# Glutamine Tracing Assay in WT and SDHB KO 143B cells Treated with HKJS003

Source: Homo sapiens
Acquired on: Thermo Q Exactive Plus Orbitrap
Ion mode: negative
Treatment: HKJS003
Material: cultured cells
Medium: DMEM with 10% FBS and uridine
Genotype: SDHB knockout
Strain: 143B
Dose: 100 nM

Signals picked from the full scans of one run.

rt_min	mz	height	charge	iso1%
5.62	212.094	1.4e5	-	-
5.62	161.082	1.4e5	-	-
5.62	156.056	1.4e5	-	-
5.62	211.073	1.4e5	-	-
5.62	158.046	1.4e5	-	-
5.62	150.030	1.3e5	-	-
5.62	183.067	1.3e5	-	-
5.62	108.056	1.3e5	-	-
5.62	188.057	1.3e5	-	-
5.62	228.089	1.2e5	1	6
5.62	164.082	1.2e5	-	-
5.62	191.057	1.2e5	-	-
5.62	174.067	1.2e5	-	-
5.62	203.093	1.2e5	-	-
5.62	119.060	1.1e5	-	-
5.62	239.105	1.1e5	-	-
5.62	117.020	1.1e5	-	-
5.62	165.077	1.1e5	-	-
5.62	241.084	1.1e5	-	-
5.62	138.030	1.0e5	-	-
5.62	135.030	1.0e5	-	-
5.62	120.019	9.9e4	-	-
5.62	169.051	9.8e4	-	-
5.62	243.100	9.7e4	-	-
5.62	205.073	9.4e4	-	-
5.62	191.093	9.2e4	-	-
5.62	147.030	9.1e4	-	-
5.62	204.089	9.1e4	-	-
5.62	166.061	9.0e4	-	-
5.62	174.078	8.7e4	-	-
5.62	200.057	8.6e4	-	-
5.62	155.034	8.4e4	-	-
5.62	230.105	8.3e4	-	-
5.62	158.071	8.2e4	-	-
5.62	135.067	8.0e4	-	-
5.62	176.046	7.9e4	-	-
5.62	162.078	7.9e4	-	-
5.62	223.074	7.9e4	-	-
5.62	199.073	7.9e4	-	-
5.62	158.035	7.8e4	-	-
